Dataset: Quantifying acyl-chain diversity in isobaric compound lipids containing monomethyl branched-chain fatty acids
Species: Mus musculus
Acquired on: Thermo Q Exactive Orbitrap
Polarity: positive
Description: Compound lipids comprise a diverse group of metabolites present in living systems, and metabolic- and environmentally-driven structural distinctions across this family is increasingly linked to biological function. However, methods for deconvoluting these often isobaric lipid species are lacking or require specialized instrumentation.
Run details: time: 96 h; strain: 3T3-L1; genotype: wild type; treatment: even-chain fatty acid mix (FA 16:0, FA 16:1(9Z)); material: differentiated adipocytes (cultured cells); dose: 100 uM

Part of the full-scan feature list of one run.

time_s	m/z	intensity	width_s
1458	435.3210	3.7e5	14
1458	545.4562	3.6e5	6
1458	429.2394	3.3e5	6
1459	450.3570	2.3e6	12
1459	925.7221	9.8e5	9
1459	502.3728	2.0e5	9
1459	210.0837	1.8e5	9
1460	1638.3745	3.4e5	4
1461	964.8287	6.1e5	3
1461	1612.3661	3.0e5	4
1461	316.2110	2.7e5	6
1462	1652.3992	1.3e6	7
1463	899.7056	2.4e6	8
1463	880.7117	8.5e5	3
1463	208.1831	6.1e5	8
1463	978.8445	5.6e5	3
1464	817.7191	5.5e5	5
1464	272.1850	3.5e5	11
1464	789.6977	2.1e6	6
1464	201.6792	1.1e6	8
1464	873.6898	6.1e5	4
1464	237.2206	4.0e5	6
1464	448.2902	2.9e5	12
1464	461.3619	2.6e5	28
1465	815.7094	1.2e6	9
1465	1577.3602	6.8e5	7
1465	201.9300	5.4e5	8
1466	806.6210	2.3e6	8
1466	1596.4155	9.4e5	6
1466	1595.4039	5.3e5	4
1466	219.2103	2.6e5	8
1467	801.6385	1.4e6	10
1467	790.6943	1.1e6	9
1468	1574.3494	2.5e6	8
1468	206.0513	1.9e5	5
1469	507.4404	2.0e6	9
1469	780.7667	1.2e6	7
1469	564.5054	4.5e5	7
1469	577.5185	2.4e5	7
1470	824.7691	1.9e6	7
1470	1548.3350	7.9e5	7
1470	495.4401	4.9e5	9
1470	519.4397	3.6e5	6
1470	448.3493	5.6e5	14
1470	523.4710	5.6e5	9
1470	420.3182	2.7e5	8
1471	537.4866	1.0e6	5
1471	929.8351	9.6e5	8
1471	759.6463	9.3e5	8
1471	900.8003	8.9e5	12
1471	481.4244	6.0e5	7
1471	802.6373	5.9e5	9
1471	869.6359	4.8e5	6
1471	879.6729	3.7e5	5
1471	722.5041	3.2e5	10
1471	868.7903	2.5e5	5
1471	371.3147	2.5e5	10
1472	856.7387	2.1e6	7
1472	915.8168	6.2e5	11
1472	811.7531	5.5e5	5
1472	573.4867	3.9e5	6
1472	861.6927	3.6e5	3
1472	445.1197	2.5e5	4
1472	321.2055	2.4e5	3
1472	313.2729	2.1e5	9
1473	466.3790	3.6e5	10
1473	1614.3786	2.8e5	6
1473	520.4359	2.3e5	9
1473	327.0073	2.3e5	11
1474	399.3462	3.1e5	13
1474	391.3044	2.2e5	6
1475	450.3570	2.2e6	12
1475	942.8422	6.4e5	13
1475	879.6852	3.9e5	4
1475	391.2570	3.0e5	8
1475	316.2110	1.8e5	7
1476	766.6903	2.2e6	3
1476	804.7072	1.0e6	3
1476	778.6908	8.3e5	3
1476	764.6758	6.7e5	3
1476	927.7407	5.9e5	6
1476	797.6618	5.3e5	9
1476	1588.3625	2.6e5	7
1476	950.8149	2.1e5	4
1476	506.4198	1.7e5	5
1477	413.2655	2.5e6	8
1477	429.2397	3.2e5	7
1477	815.6518	2.3e5	4
1477	751.5618	1.8e5	5
1477	1678.4132	1.7e5	3
1477	799.6786	1.5e6	5
1477	926.8154	1.3e6	5
1477	912.7990	9.6e5	6
1477	891.6839	8.5e5	4
1477	966.8465	7.7e5	7
1477	451.3605	7.4e5	15
1477	952.8306	6.3e5	7
1477	938.8155	6.1e5	6
1477	917.6997	5.6e5	5
1477	980.8609	4.7e5	8
1477	435.3209	4.4e5	11
1477	391.3099	3.2e5	6
1477	210.0838	1.8e5	9
1478	940.8321	1.2e6	6
1478	954.8452	8.8e5	6
1478	634.4519	2.9e5	10
1478	864.7624	2.4e5	7
1478	889.7260	2.3e5	6
1479	934.7858	9.5e5	5
1482	887.7824	1.9e6	6
1482	211.6870	1.1e6	7
1483	829.7271	2.4e6	7
1483	211.9377	6.0e5	5
1483	561.4870	1.7e6	8
1483	1649.4581	1.3e6	3
1485	205.4338	1.1e6	9
1485	311.2572	1.0e6	12
1485	205.3108	8.1e5	5
1486	205.1831	2.2e6	9
1486	821.6134	1.6e6	6
1486	237.2206	8.2e5	9
1488	1625.4485	1.7e6	6
1488	313.2730	8.8e5	9
1488	1597.4252	1.8e6	7
1489	804.7155	2.5e6	9
1489	907.8377	1.2e6	14
1489	1572.4177	1.2e6	7
1490	495.4397	2.2e6	8
1490	882.8102	1.4e6	4
1491	815.6527	2.1e6	8
1491	825.7750	1.3e6	4
1491	1576.3674	1.2e6	8
1492	1604.3908	1.9e6	11
1492	773.6640	1.3e6	7
1492	943.8472	1.1e6	9
1492	928.8330	9.4e5	11
1494	573.4869	1.0e6	9
1494	552.5058	9.8e5	6
1494	816.6527	9.6e5	9
1494	1578.3726	8.2e5	5
1494	875.7095	5.0e5	3
1494	846.8214	7.7e5	7
1494	1680.4304	5.3e5	8
1494	546.3993	3.4e5	9
1495	846.6855	9.1e5	6
1495	956.8639	7.4e5	9
1495	407.2555	7.3e5	15
1495	776.7124	6.2e5	6
1495	846.6453	3.9e5	4
1495	678.4772	3.2e5	8
1496	465.3761	1.6e6	15
1496	519.4401	4.4e5	4
1496	435.3210	4.0e5	10
1496	355.0692	2.6e5	4
1496	909.6684	2.1e5	4
1497	868.6852	7.7e5	8
1497	1616.3997	3.5e5	6
1497	538.4904	2.8e5	6
1498	954.8481	5.0e5	7
1498	1642.4132	4.9e5	9
1498	893.6988	4.2e5	8
1498	940.8296	3.7e5	8
1498	953.7573	2.9e5	3
1498	422.3259	2.2e5	8
1499	450.3570	1.8e6	12
1499	413.2655	1.6e6	8
1499	889.7257	1.5e6	6
1499	915.7419	7.5e5	6
1499	914.8181	6.5e5	10
1499	829.6655	4.1e5	4
1499	321.2051	2.3e5	5
1499	429.2392	1.7e5	3
1499	948.8006	1.7e6	7
1499	480.3948	6.6e5	14
1499	863.7112	6.4e5	7
1499	1668.4272	5.7e5	5
1499	927.8174	3.0e5	7
1499	938.8107	2.5e5	5
1499	787.6758	1.9e5	3
1500	399.3461	3.8e5	9
1500	502.3729	2.7e5	8
1500	520.4365	2.1e5	7
1501	881.6980	2.3e6	6
1501	1708.4588	9.2e5	4
1501	466.3790	2.5e5	8
1502	493.4072	1.2e6	13
1502	927.7397	1.2e6	4
1502	215.1909	4.1e5	6
1502	1694.4408	3.2e5	7
1503	1682.4444	2.1e6	5
1503	793.7112	1.3e6	13
1503	780.7071	9.9e5	6
1504	856.6842	2.2e6	8
1504	750.5587	4.3e5	8
1505	804.7436	1.2e6	4
1505	867.7637	8.1e5	3
1505	533.4921	6.4e5	9
1505	448.3496	6.4e5	29
1506	817.7273	2.5e6	6
1506	901.7242	8.7e5	9
1506	208.6870	1.1e6	8
1506	902.7286	8.1e5	6
1506	683.5990	7.8e5	9
1506	1651.4721	7.5e5	9
1506	208.9378	5.2e5	9
1507	866.7592	9.2e5	3
1507	237.2207	4.3e5	11
1507	272.1848	2.8e5	14
1508	936.8011	5.7e5	15
1509	1625.4564	1.5e6	6
1509	1607.4051	1.4e6	7
1509	202.1832	1.2e6	8
1509	202.4339	6.2e5	8
1510	1599.4382	1.6e6	6
1510	791.7103	1.3e6	8
1510	700.6261	1.1e6	12
1511	782.6473	8.1e5	6
1511	877.7268	2.1e6	9
1511	1578.3843	1.5e6	7
1511	803.6540	6.5e5	9
1511	1574.4267	5.6e5	5
1512	839.7893	2.1e6	6
1513	790.7255	1.1e6	7
1513	951.8168	8.7e5	9
1513	522.4586	2.4e5	6
1514	778.7287	1.1e6	12
1514	507.4763	8.1e5	7
1514	407.2555	7.2e5	12
1514	911.7877	6.0e5	10
1514	752.7120	5.0e5	7
1515	891.7383	6.9e5	12
1515	881.6952	4.5e5	6
1515	420.3180	2.4e5	9
1515	894.7957	2.0e5	5
1516	950.8147	1.3e6	7
1516	852.7107	5.2e5	11
1516	860.6823	2.6e5	4
1517	1618.4104	4.3e5	8
1517	1644.4273	4.1e5	5
1517	1008.8940	2.0e5	4
1517	450.3569	2.2e6	10
1517	413.2654	2.0e6	7
1517	433.3308	2.9e5	9
1517	509.4922	2.3e5	5
1517	321.2052	2.1e5	6
1518	929.7556	1.2e6	9
1518	843.6835	7.3e5	5
1518	952.8279	4.9e5	7
1518	552.5059	4.9e5	14
1518	940.8295	4.9e5	5
1518	954.8468	4.4e5	7
1518	422.3255	3.4e5	9
1518	435.3209	3.3e5	12
1518	466.3795	3.2e5	10
1518	1671.4478	3.1e5	5
1518	750.5583	2.9e5	8
1518	920.7173	2.1e5	5
1519	825.6946	1.7e6	3
1519	780.7062	1.6e6	3
1519	768.7072	1.0e6	7
1519	766.6911	9.2e5	5
1519	804.7066	6.3e5	3
1519	968.8621	6.3e5	7
1519	764.5721	5.0e5	14
1519	634.4512	3.7e5	9
1519	764.7115	2.6e5	7
1519	893.7003	2.3e5	4
1520	447.3460	1.5e6	34
1521	868.7745	1.3e6	6
1521	914.8133	9.9e5	17
1521	956.8616	7.9e5	6
1521	982.8788	7.7e5	5
1521	906.7911	4.0e5	6
1521	534.4511	3.5e5	11
1521	521.4925	2.8e5	4
1522	1736.4906	1.7e6	5
1522	857.7580	8.5e5	5
1522	520.4356	2.8e5	8
1523	915.8157	1.0e6	7
1523	936.8011	6.3e5	3
1523	218.6948	4.8e5	8
1523	589.5181	4.5e5	10
1523	1710.4748	2.4e6	5
1523	371.1004	5.9e5	25
1523	218.9456	3.3e5	4
1526	1679.5045	2.2e6	4
1526	212.3187	6.3e5	4
1527	212.1909	1.6e6	8
1527	564.5057	1.2e6	10
1527	535.5080	9.5e5	4
1527	212.4417	8.6e5	7
1528	912.7995	2.0e6	9
1528	910.7847	1.2e6	6
1528	911.7877	1.2e6	4
1529	205.9378	9.6e5	9
1530	205.6870	2.0e6	9
1530	313.2729	1.0e6	13
1530	535.4715	7.8e5	7
1530	205.8147	6.3e5	4
1533	1601.4573	1.7e6	6
1535	792.7428	1.2e6	12
1535	521.4918	1.2e6	9
1536	1606.4112	2.4e6	8
1536	399.3461	3.3e5	16
1536	1581.3973	8.4e5	5
1536	817.6682	8.3e5	9
1536	750.5568	5.1e5	6
1536	830.7578	4.7e5	12
1537	547.4712	2.4e6	11
1537	899.7870	1.2e6	8
1537	521.4558	1.1e6	9
1537	766.7265	7.2e5	9
1538	908.8067	3.7e5	8
1538	240.2680	3.3e5	6
1538	1711.4773	2.2e5	5
1538	766.5290	2.0e5	7
1539	778.7269	1.6e6	7
1539	1647.4494	8.0e5	6
1539	1646.4423	4.9e5	7
1539	895.7124	3.9e5	6
1539	394.2929	2.6e5	8
1539	493.4610	2.1e5	4
1540	939.8199	7.9e5	6
1540	566.5210	3.2e5	8
1540	520.4356	2.3e5	9
1540	329.0043	1.7e5	9
1541	806.7216	2.3e6	3
1541	792.7069	1.8e6	4
1541	938.8150	7.0e5	8
1541	872.7674	6.3e5	5
1541	435.3209	4.1e5	38
1541	766.6911	4.0e5	3
1541	1672.4572	3.9e5	10
1541	765.5768	2.7e5	9
1541	740.7110	2.1e5	3
1542	494.4104	3.7e5	31
1542	371.3149	2.9e5	11
1542	565.5664	2.3e5	9
1542	573.4872	1.7e5	6
1542	413.2654	1.8e6	9
1542	905.7566	9.1e5	11
1542	929.8297	4.0e5	13
1542	917.7581	3.9e5	8
1542	1698.4746	3.6e5	10
1542	956.8625	2.9e5	10
1542	954.8416	2.8e5	7
1542	831.7613	2.7e5	9
1542	1724.4856	2.4e5	5
1542	506.4193	1.8e5	4
1543	930.8467	2.1e6	8
1543	972.8939	1.8e6	7
1543	815.7096	1.0e6	6
1543	909.7299	1.0e6	5
1543	891.7393	5.0e5	7
1543	970.8778	4.3e5	6
1543	327.0075	1.8e5	9
1544	887.7451	6.6e5	6
1544	422.3256	2.6e5	11
1545	914.8139	2.1e6	17
1545	1738.5085	7.0e5	5
1545	953.8332	5.2e5	9
1545	420.3183	2.4e5	10
1545	984.8926	2.4e5	4
1546	862.8546	2.0e6	8
1546	603.5336	1.5e6	8
1546	856.7750	1.1e6	9
1546	950.8157	9.1e5	7
1546	935.7275	3.6e5	6
1546	927.6995	2.5e5	5
1547	1712.4914	2.0e6	5
1547	931.7706	3.6e5	5
1547	509.4926	2.1e5	5
1548	845.7574	8.1e5	6
1548	215.6948	5.0e5	8
1548	832.7752	2.4e6	8
1548	894.7908	9.4e5	6
1548	466.3792	3.8e5	34
1548	215.9455	3.1e5	8
1548	815.7467	2.5e5	5
1548	265.2519	1.8e5	9
1549	591.5342	1.7e6	9
1549	561.5234	1.5e6	10
1549	764.5729	5.2e5	34
1550	924.7995	1.6e6	8
1550	1681.5185	6.1e5	8
1550	452.3210	4.3e5	15
1550	316.2111	4.0e5	3
1550	433.3305	3.5e5	16
1551	837.6416	6.3e5	3
1552	819.7426	1.0e6	6
1552	533.4925	8.8e5	9
1552	870.7839	5.1e5	10
1552	209.4417	4.7e5	8
1552	844.7716	3.9e5	9
1552	272.1851	2.8e5	13
1553	1655.5053	2.0e6	3
1553	868.7749	1.5e6	6
1553	905.7562	1.4e6	7
1553	209.1909	8.2e5	9
1554	534.4510	4.5e5	29
